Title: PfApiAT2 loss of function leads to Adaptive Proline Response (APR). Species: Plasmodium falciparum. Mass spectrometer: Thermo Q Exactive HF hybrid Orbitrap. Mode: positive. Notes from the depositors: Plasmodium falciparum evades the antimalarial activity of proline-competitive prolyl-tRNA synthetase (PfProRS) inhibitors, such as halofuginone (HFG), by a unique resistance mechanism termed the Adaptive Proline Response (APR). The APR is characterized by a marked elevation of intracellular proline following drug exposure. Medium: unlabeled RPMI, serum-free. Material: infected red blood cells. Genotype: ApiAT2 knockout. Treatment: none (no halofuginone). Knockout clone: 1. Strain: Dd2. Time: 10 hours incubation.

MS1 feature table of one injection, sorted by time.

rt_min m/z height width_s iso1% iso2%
1.64 629.551 2.0e5 4 - -
1.65 263.236 3.1e5 5 - -
1.65 611.542 1.1e6 4 - -
1.65 314.276 9.7e5 4 10 -
1.65 536.165 4.8e5 4 41 29
1.65 627.535 2.9e5 5 - -
1.65 563.374 2.6e5 3 39 -
1.65 363.288 2.5e5 4 - -
1.65 359.257 2.3e5 4 34 -
1.66 615.496 9.1e5 5 52 -
1.66 608.524 8.6e5 3 44 -
1.66 620.531 4.6e5 4 - -
1.66 657.527 4.3e5 4 - -
1.66 591.498 3.5e5 5 39 -
1.66 626.535 3.5e5 4 - -
1.66 586.540 2.5e5 4 42 -
1.66 576.506 2.3e5 4 - -
1.66 628.551 2.3e5 4 - -
1.66 285.221 2.2e5 4 - -
1.66 496.421 2.2e5 2 44 -
1.66 630.509 2.1e5 5 - -
1.66 606.510 2.2e5 3 42 -
1.67 480.283 7.7e5 5 - -
1.67 614.440 2.3e5 3 - -
1.67 613.481 2.1e5 5 34 -
1.67 529.353 6.5e5 4 38 -
1.67 70.809 2.9e5 4 - -
1.67 634.648 2.5e5 3 40 -
1.67 72.701 2.3e5 5 - -
1.67 493.295 2.0e5 3 34 -
1.68 515.337 1.4e6 4 32 12
1.68 501.322 1.2e6 5 34 7
1.68 70.810 9.2e5 4 - -
1.68 468.389 7.7e5 2 35 -
1.68 72.702 7.5e5 5 - -
1.68 473.344 4.3e5 2 23 -
1.68 575.282 4.2e5 2 34 -
1.68 659.286 3.0e5 2 - -
1.68 70.922 3.0e5 4 - -
1.68 682.361 2.3e5 7 - -
1.68 72.814 2.2e5 5 - -
1.68 548.346 2.0e5 2 - -
1.68 465.264 1.0e6 5 33 -
1.68 419.315 1.0e6 5 30 -
1.68 251.080 2.7e5 6 - -
1.68 534.361 2.1e5 6 - -
1.70 431.234 1.1e6 4 29 -
1.70 560.385 2.7e5 3 39 -
1.70 393.205 2.1e5 4 - -
1.70 263.046 2.1e5 3 - -
1.70 378.229 8.6e5 4 - -
1.70 518.338 3.9e5 5 40 -
1.71 172.115 3.6e5 6 - -
1.71 545.350 3.4e5 5 - -
1.71 525.253 2.6e5 3 - -
1.71 429.372 9.7e5 4 28 -
1.72 329.159 7.4e5 4 - -
1.72 377.228 4.6e5 4 - -
1.72 420.331 3.6e5 4 - -
1.72 424.294 2.1e5 5 - -
1.73 544.421 1.3e6 6 37 -
1.73 546.437 1.1e6 6 34 -
1.73 361.221 9.5e5 4 23 -
1.73 463.376 8.0e5 9 - -
1.73 556.456 5.2e5 8 39 -
1.73 509.384 4.5e5 6 36 -
1.73 352.190 4.3e5 6 - -
1.73 369.124 4.1e5 3 24 -
1.73 259.154 2.6e5 4 - -
1.73 521.420 2.5e5 6 - -
1.73 554.441 2.1e5 4 47 -
1.73 485.257 2.1e5 3 - -
1.73 511.399 3.4e5 7 40 -
1.73 345.256 3.0e5 3 - -
1.73 461.315 2.4e5 6 - -
1.74 381.336 3.0e5 4 - -
1.74 311.164 2.2e5 5 - -
1.74 483.367 5.0e5 6 - -
1.74 251.046 3.8e5 4 - -
1.74 350.197 2.1e5 3 - -
1.75 279.158 9.1e5 4 - -
1.75 549.376 7.0e5 6 32 -
1.75 475.296 5.7e5 2 28 -
1.75 484.253 5.5e5 3 - -
1.75 311.294 3.1e5 4 - -
1.75 364.214 1.3e6 5 - -
1.75 205.086 5.5e5 4 - -
1.75 219.174 2.5e5 3 - -
1.76 327.077 1.0e6 3 20 -
1.76 343.153 3.0e5 3 - -
1.77 163.075 1.3e6 3 10 -
1.77 542.405 2.7e5 7 - -
1.77 377.217 2.6e5 4 - -
1.77 540.446 2.0e5 2 - -
1.77 518.405 1.6e6 6 35 -
1.77 495.404 1.6e6 5 36 -
1.77 531.408 1.5e6 3 - -
1.77 245.138 1.1e6 6 - -
1.77 227.127 8.8e5 7 14 -
1.77 526.410 6.6e5 7 35 -
1.77 297.242 4.9e5 9 21 -
1.77 299.257 4.5e5 6 - -
1.77 490.374 3.8e5 3 - -
1.77 279.231 3.8e5 4 - -
1.77 269.247 3.7e5 2 - -
1.77 542.441 3.2e5 6 - -
1.77 560.451 3.2e5 3 40 -
1.77 484.398 3.1e5 2 - -
1.77 358.200 3.1e5 2 - -
1.77 149.059 3.1e5 3 - -
1.77 525.180 2.9e5 5 - -
1.77 452.321 2.7e5 2 - -
1.77 504.388 2.1e5 5 - -
1.77 510.415 2.1e5 4 - -
1.77 530.405 2.0e5 6 - -
1.77 572.451 2.0e5 2 - -
1.78 488.394 1.1e6 6 - -
1.78 523.360 9.3e5 6 32 -
1.78 551.392 5.9e5 6 35 62
1.78 539.392 5.9e5 3 34 -
1.78 215.127 5.2e5 5 - -
1.78 479.372 4.0e5 5 29 -
1.78 565.407 3.8e5 2 44 -
1.78 500.394 3.7e5 7 30 -
1.78 567.423 3.0e5 2 43 -
1.78 495.330 2.9e5 4 - -
1.78 281.247 2.4e5 11 - -
1.78 455.336 2.3e5 5 - -
1.78 535.397 1.1e6 3 32 -
1.78 453.357 7.0e5 3 25 -
1.78 322.167 4.8e5 4 - -
1.78 491.373 3.7e5 5 - -
1.78 271.226 2.2e5 3 - -
1.78 465.357 2.1e5 5 - -
1.79 516.426 1.4e6 7 31 -
1.79 533.381 1.3e6 3 39 -
1.79 381.170 7.3e5 3 31 -
1.79 514.410 6.7e5 7 - -
1.79 532.410 3.4e5 3 - -
1.79 619.308 3.1e5 2 - -
1.79 311.257 3.0e5 6 - -
1.79 534.437 2.3e5 4 - -
1.79 355.284 2.0e5 7 - -
1.79 635.543 8.4e5 5 - -
1.79 367.155 4.7e5 3 - -
1.79 586.540 4.4e5 3 46 -
1.79 379.201 4.0e5 3 - -
1.79 489.397 3.7e5 6 - -
1.79 626.570 3.3e5 4 47 -
1.79 327.289 2.9e5 5 - -
1.79 464.380 2.6e5 9 - -
1.79 427.304 2.5e5 3 - -
1.79 501.414 2.4e5 3 - -
1.79 542.207 2.3e5 6 - -
1.79 624.557 2.2e5 4 - -
1.80 617.511 1.6e6 5 - -
1.80 610.539 1.5e6 4 42 -
1.80 439.341 7.9e5 4 24 21
1.80 483.404 6.2e5 4 24 -
1.80 521.381 5.5e5 4 36 -
1.80 493.350 4.7e5 4 - -
1.80 431.094 4.2e5 2 - -
1.80 479.334 3.9e5 4 - -
1.80 575.502 2.8e5 4 41 -
1.80 368.185 2.8e5 3 - -
1.80 591.497 2.6e5 4 - -
1.80 472.363 2.3e5 5 - -
1.80 488.358 2.1e5 4 - -
1.80 462.342 2.1e5 3 - -
1.80 325.273 2.0e5 6 - -
1.80 307.096 2.0e5 2 - -
1.80 643.526 1.6e6 4 37 -
1.80 603.534 1.4e6 3 41 -
1.80 309.159 1.3e6 4 21 -
1.80 265.003 1.3e6 3 - -
1.80 605.550 1.3e6 3 40 -
1.80 662.571 1.0e6 4 45 -
1.80 481.388 9.1e5 4 32 -
1.80 474.378 7.8e5 5 36 -
1.80 272.969 6.3e5 5 - -
1.80 518.442 6.1e5 3 39 -
1.80 597.253 5.8e5 3 38 -
1.80 646.545 5.0e5 5 31 -
1.80 512.415 4.8e5 3 - -
1.80 688.585 4.7e5 4 - -
1.80 161.132 4.6e5 3 - -
1.80 517.371 4.6e5 2 34 70
1.80 584.524 4.5e5 3 39 -
1.80 285.242 4.0e5 5 - -
1.80 608.524 3.7e5 4 46 -
1.80 664.586 3.6e5 4 44 -
1.80 665.511 3.5e5 5 - -
1.80 523.397 3.4e5 4 48 -
1.80 594.160 3.0e5 3 - -
1.80 499.399 2.9e5 4 - -
1.80 515.413 2.8e5 7 - -
1.80 623.560 2.6e5 3 - -
1.80 203.179 2.6e5 3 - -
1.80 551.503 2.5e5 4 - -
1.80 445.367 2.4e5 8 - -
1.80 70.951 2.4e5 4 - -
1.80 531.366 2.3e5 3 - -
1.80 598.539 2.2e5 3 - -
1.80 189.164 2.2e5 3 - -
1.80 383.365 2.2e5 2 - -
1.80 620.531 2.2e5 4 - -
1.80 622.546 2.0e5 3 - -
1.81 200.972 7.0e5 4 - -
1.81 601.519 3.9e5 4 41 -
1.81 147.117 3.7e5 3 - -
1.81 616.175 3.6e5 3 48 -
1.81 592.297 2.6e5 5 - -
1.81 365.319 2.4e5 3 - -
1.81 147.076 2.1e5 5 - -
1.81 81.070 2.0e5 5 - -
1.81 135.117 3.7e5 3 - -
1.81 639.495 3.7e5 5 48 -
1.81 569.315 3.7e5 2 40 -
1.81 243.210 3.5e5 3 - -
1.81 536.239 3.3e5 4 - -
1.81 149.132 3.2e5 4 - -
1.81 175.148 3.2e5 3 - -
1.81 260.175 3.2e5 5 - -
1.81 621.545 2.9e5 4 - -
1.81 270.279 2.4e5 5 - -
1.81 627.173 2.2e5 2 - -
1.81 425.326 2.2e5 5 - -
1.81 259.242 2.0e5 2 - -
1.81 227.033 2.0e5 4 - -
1.81 645.542 1.1e6 5 - -
1.81 455.373 7.7e5 3 32 -
1.81 295.226 6.0e5 8 - -
1.81 453.260 5.5e5 3 30 -
1.81 182.962 4.4e5 4 - -
1.81 661.155 4.0e5 2 53 -
1.81 625.177 3.6e5 2 - -
1.81 595.529 3.5e5 4 51 -
1.82 618.514 7.1e5 4 - -
1.82 217.143 6.4e5 4 - -
1.82 411.310 4.0e5 4 - -
1.82 473.383 3.3e5 3 - -
1.82 437.326 3.0e5 3 - -
1.82 502.243 2.7e5 3 - -
1.82 219.210 2.0e5 3 - -
1.82 399.325 7.9e5 3 40 -
1.82 490.410 7.5e5 3 31 -
1.82 448.305 4.5e5 5 - -
1.82 446.347 2.7e5 5 - -
1.82 224.988 2.2e5 3 - -
1.82 632.452 2.2e5 3 - -
1.83 435.346 6.2e5 2 32 -
1.83 495.366 4.7e5 4 34 -
1.83 431.278 2.3e5 5 - -
1.83 418.222 2.2e5 3 - -
1.83 457.328 1.3e6 2 31 -
1.83 313.237 3.0e5 9 - -
1.83 452.373 2.6e5 2 - -
1.84 277.128 1.1e6 4 - -
1.84 522.238 9.0e5 3 26 -
1.84 418.176 5.6e5 4 - -
1.84 484.184 5.3e5 3 25 -
1.84 157.049 4.8e5 3 - -
1.84 676.658 4.7e5 3 43 -
1.84 656.633 3.1e5 4 - -
1.84 387.325 2.9e5 3 - -
1.84 446.311 2.7e5 6 - -
1.84 658.649 2.5e5 3 - -
1.84 423.235 2.5e5 4 - -
1.84 299.221 2.2e5 9 - -
1.84 72.068 2.1e5 3 - -
1.84 478.234 1.9e5 2 - -
1.84 203.091 6.1e5 3 - -
1.84 267.195 3.4e5 7 - -
1.84 476.217 3.4e5 5 46 -
1.84 309.205 2.8e5 10 - -
1.84 255.195 2.7e5 7 - -
1.84 439.230 2.6e5 4 - -
1.84 70.067 2.0e5 1 - -
1.85 285.205 2.5e5 7 - -
1.85 674.643 5.2e5 4 64 -
1.85 446.207 4.8e5 5 - -
1.86 670.610 1.5e6 3 51 -
1.86 522.222 4.5e5 3 27 -
1.86 419.180 2.3e5 6 - -
1.86 387.154 2.2e5 4 - -
1.86 399.237 2.2e5 4 - -
1.87 211.109 1.5e6 3 9 -
1.87 597.271 1.1e6 3 41 9
1.87 98.984 8.0e5 3 - -
1.87 418.279 7.4e5 7 - -
1.87 72.069 4.2e5 3 - -
1.87 253.179 4.1e5 6 - -
1.87 672.626 3.3e5 4 44 -
1.87 70.067 2.9e5 2 - -
1.87 687.300 2.8e5 6 45 -
1.87 311.221 2.8e5 8 - -
1.87 616.602 1.9e5 3 58 -
1.87 668.594 1.0e6 3 41 -
1.87 655.275 6.8e5 6 42 -
1.87 581.239 5.7e5 3 48 -
1.87 155.047 5.6e5 3 - -
1.87 448.186 4.9e5 4 33 -
1.87 369.181 2.5e5 3 - -
1.87 626.586 2.4e5 3 - -
1.87 257.174 2.3e5 6 - -
1.87 174.149 2.3e5 3 - -
1.87 271.190 2.2e5 6 - -
1.87 299.185 2.1e5 5 - -
1.87 297.206 2.1e5 7 - -
1.87 71.845 2.0e5 3 - -
1.88 620.597 1.1e6 3 47 -
1.88 602.587 8.0e5 3 42 -
1.88 622.612 5.3e5 3 43 -
1.88 279.112 5.3e5 6 - -
1.88 627.244 4.4e5 4 40 -
1.88 434.274 4.3e5 5 22 -
1.88 644.597 3.8e5 4 50 -
1.88 604.603 3.4e5 2 45 -
1.88 634.612 3.2e5 3 44 -
1.88 243.159 2.8e5 5 - -
1.88 657.254 2.8e5 4 38 -
1.88 671.270 2.5e5 5 - -
1.89 195.138 4.0e5 5 - -
1.89 618.581 3.6e5 3 - -
1.89 508.207 1.5e6 4 32 -
1.89 178.086 1.1e6 3 - -
1.89 594.582 3.1e5 3 47 -
1.89 210.112 5.5e5 3 - -
1.90 454.173 5.8e5 6 - -
1.90 297.123 2.0e5 4 - -
1.90 404.264 2.0e5 6 - -
1.90 566.550 1.3e6 2 35 -
1.90 123.081 1.1e6 6 - -
1.90 319.284 9.2e5 2 22 -
1.90 663.242 8.1e5 4 44 -
1.90 633.231 5.6e5 4 37 -
1.90 510.224 4.7e5 3 25 -
1.90 548.540 4.1e5 3 45 -
1.90 255.159 3.5e5 5 - -
1.90 239.164 3.3e5 6 - -
1.90 225.148 3.0e5 5 - -
1.90 269.211 2.8e5 6 - -
1.90 318.190 2.8e5 5 - -
1.90 626.268 2.7e5 7 - -
1.90 546.524 2.7e5 2 34 -
1.90 254.102 2.2e5 3 - -
1.90 373.138 2.2e5 3 - -
1.91 564.534 3.3e5 2 39 -
1.91 269.174 3.2e5 14 - -
1.91 241.143 2.9e5 5 - -
1.91 383.242 2.7e5 7 - -
1.91 99.044 2.6e5 6 - -
1.91 239.127 2.4e5 5 - -
1.91 207.138 2.2e5 4 - -
1.91 590.548 2.0e5 3 - -
1.92 269.128 1.6e6 7 16 -
1.92 560.500 8.1e5 3 29 -
1.92 518.493 5.0e5 3 34 -
1.92 536.503 4.9e5 3 34 -
1.92 289.273 4.1e5 3 20 -
1.92 303.289 3.2e5 2 - -
1.92 283.190 3.1e5 7 - -
1.92 146.060 2.9e5 2 - -
1.92 201.112 2.5e5 3 - -
1.92 334.186 2.1e5 5 - -
1.92 221.153 2.0e5 6 - -
1.92 399.250 1.0e6 3 20 -
1.92 556.441 3.7e5 2 37 -
1.93 540.535 1.5e6 3 36 7
1.93 274.164 4.4e5 3 - -
1.93 368.388 4.0e5 2 27 -
1.93 703.706 7.3e5 3 55 25
1.94 510.488 3.7e5 3 37 -
1.94 75.073 9.3e5 2 - -
1.94 376.296 6.9e5 2 - -
1.94 388.354 3.6e5 3 - -
1.94 275.258 7.3e5 3 18 -
1.94 625.264 6.7e5 7 - -
1.94 352.356 4.0e5 3 - -
1.94 292.284 2.1e5 2 - -
1.95 339.323 7.8e5 3 - -
1.95 509.278 5.8e5 3 36 -
1.95 492.477 5.2e5 2 42 -
1.95 303.304 4.8e5 2 30 -
1.95 256.226 3.2e5 4 - -
1.95 272.221 3.0e5 3 - -
1.95 489.234 2.4e5 3 - -
1.95 512.503 2.4e5 2 - -
1.95 254.247 2.3e5 4 - -
1.95 357.143 2.1e5 5 - -
1.95 75.184 2.1e5 3 - -
1.95 75.074 1.7e6 2 - -
1.95 208.169 1.3e6 3 18 -
1.95 84.584 1.1e6 3 - -
1.95 229.199 1.0e6 3 - -
1.95 193.159 8.1e5 3 - -
1.95 211.169 6.9e5 3 17 -
1.95 75.185 6.8e5 3 - -
1.95 245.194 6.5e5 3 - -
1.95 75.073 5.5e5 3 - -
